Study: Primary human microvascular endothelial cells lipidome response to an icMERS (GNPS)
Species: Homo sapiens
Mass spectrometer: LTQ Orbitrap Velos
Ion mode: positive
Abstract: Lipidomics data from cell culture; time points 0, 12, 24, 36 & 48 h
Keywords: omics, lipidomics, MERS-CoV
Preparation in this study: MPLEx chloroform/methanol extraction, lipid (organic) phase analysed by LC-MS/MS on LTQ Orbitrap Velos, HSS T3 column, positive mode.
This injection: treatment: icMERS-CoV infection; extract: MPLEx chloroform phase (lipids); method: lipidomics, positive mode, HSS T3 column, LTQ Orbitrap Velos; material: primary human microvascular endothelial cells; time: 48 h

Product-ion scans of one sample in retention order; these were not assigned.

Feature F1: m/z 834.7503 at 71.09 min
strong (>30%): 535.475 549.489 561.499 563.501
medium (5-30%): 537.475 547.478 575.509 577.517 589.523 817.072 817.798
weak (<5%): 521.493 591.578 799.771

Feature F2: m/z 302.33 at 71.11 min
strong (>30%): 284.340
medium (5-30%): 282.467 283.425
weak (<5%): 285.297

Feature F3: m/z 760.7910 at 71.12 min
strong (>30%): 743.842 744.812
medium (5-30%): 184.065 725.873 726.925 742.848
weak (<5%): 493.579 505.870 606.799 701.898 705.822 707.793 727.856 729.888

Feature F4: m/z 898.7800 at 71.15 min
strong (>30%): 881.851
medium (5-30%): 549.574 575.597 577.591 599.603 601.613 603.617 625.608 627.632 653.658 863.886
weak (<5%): 597.610 605.653

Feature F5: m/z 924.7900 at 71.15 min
strong (>30%): 907.773
medium (5-30%): 575.534 577.553 578.566 579.529 601.553 603.577 625.529 627.553 651.579 653.585 889.796
weak (<5%): 599.531

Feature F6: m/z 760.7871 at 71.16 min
strong (>30%): 184.073
medium (5-30%): 742.777
weak (<5%): 95.085 97.100 109.100 111.116 123.116 124.999 137.131 494.490

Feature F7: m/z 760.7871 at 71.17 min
strong (>30%): 742.954 743.874
medium (5-30%): 184.092 704.823 725.861 728.925 741.904
weak (<5%): 494.553 617.823 702.889 703.768 707.904 714.881 724.858

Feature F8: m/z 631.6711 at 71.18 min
strong (>30%): 613.708
medium (5-30%): 151.157 390.437 393.403 421.466 435.510 463.437 477.525 505.575 519.553 547.613 561.588 612.722 614.711

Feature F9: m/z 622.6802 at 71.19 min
strong (>30%): 356.388 622.689
medium (5-30%): 282.290 300.311 338.367 604.721 605.657
weak (<5%): 267.190 298.302 323.302 328.370 354.374 426.375 534.586

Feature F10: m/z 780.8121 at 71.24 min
strong (>30%): 727.770 745.776 762.849 763.792
medium (5-30%): 392.343 507.494 509.465 673.756 697.788 709.875 715.864 717.792 744.936 761.972

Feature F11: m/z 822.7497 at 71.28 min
strong (>30%): 523.521 549.519 551.523 577.548
medium (5-30%): 495.467 805.739
weak (<5%): 521.561 537.536 550.250 563.627

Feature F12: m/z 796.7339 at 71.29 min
strong (>30%): 523.505 551.538
medium (5-30%): 495.487 537.538 579.579
weak (<5%): 524.185

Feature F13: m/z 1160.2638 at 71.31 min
strong (>30%): 580.637 581.640 582.643
weak (<5%): 296.331 324.361 563.630

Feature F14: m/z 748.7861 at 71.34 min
strong (>30%): 713.820
medium (5-30%): 695.780 730.853 731.786
weak (<5%): 674.775 712.865

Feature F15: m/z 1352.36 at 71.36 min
strong (>30%): 341.030 355.098 356.115 429.144 430.114 431.188 503.140
medium (5-30%): 281.048 325.080 327.027 342.120 357.192 504.144 505.193

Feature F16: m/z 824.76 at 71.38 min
strong (>30%): 524.552 525.516 550.583 551.559 552.558 553.550 578.628 579.568
medium (5-30%): 496.516 523.593 549.580 577.592 806.922 807.816

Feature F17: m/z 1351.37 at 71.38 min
strong (>30%): 341.071 355.099 429.055 430.022 503.075
medium (5-30%): 281.090 282.053 324.956 327.040 341.999 356.010 416.087 504.144 1333.129

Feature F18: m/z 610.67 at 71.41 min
strong (>30%): 592.313
medium (5-30%): 296.795 298.118 353.659 591.678

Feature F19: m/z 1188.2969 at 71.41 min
strong (>30%): 580.820 581.630 608.844 609.620
medium (5-30%): 594.750
weak (<5%): 582.594 595.740 610.598

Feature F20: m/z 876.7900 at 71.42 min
strong (>30%): 576.618 577.536 578.497 579.519 602.601 603.566 604.561 605.534 859.808
medium (5-30%): 549.504 575.678 601.571 841.813 859.136

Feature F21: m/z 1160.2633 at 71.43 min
strong (>30%): 552.605 580.636 608.668
medium (5-30%): 296.330
weak (<5%): 352.392 562.628

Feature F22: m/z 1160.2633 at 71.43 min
strong (>30%): 552.707 580.733 608.756
weak (<5%): 553.618 581.589 609.718

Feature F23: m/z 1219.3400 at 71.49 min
strong (>30%): 609.230 610.055 610.748
medium (5-30%): 611.578
weak (<5%): 612.581

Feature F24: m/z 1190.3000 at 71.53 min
strong (>30%): 580.775 581.729 582.687 608.842 609.783 610.709

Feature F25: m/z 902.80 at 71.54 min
strong (>30%): 602.664 603.619 604.616 605.612 885.900
medium (5-30%): 601.640 867.935 884.938
weak (<5%): 577.582 629.602 630.621 631.638

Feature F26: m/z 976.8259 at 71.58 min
strong (>30%): 959.872
medium (5-30%): 625.582 627.607 629.613 651.597 653.641 655.636 675.610 677.612 703.626 941.871
weak (<5%): 313.268 603.587 631.606

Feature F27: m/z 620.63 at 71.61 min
strong (>30%): 354.436 382.453
medium (5-30%): 326.402 364.441
weak (<5%): 310.387 355.079 602.787

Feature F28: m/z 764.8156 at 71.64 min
strong (>30%): 729.756 746.939 747.817
medium (5-30%): 689.179 689.821 711.756 746.093

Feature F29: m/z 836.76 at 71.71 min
strong (>30%): 537.517 551.525 563.532 565.532 577.550
medium (5-30%): 509.467 523.507 535.547 549.525 591.546 819.820
weak (<5%): 819.029

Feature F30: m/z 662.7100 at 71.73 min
strong (>30%): 340.373
medium (5-30%): 326.329 644.682 645.707
weak (<5%): 312.302 394.404 627.716 632.791
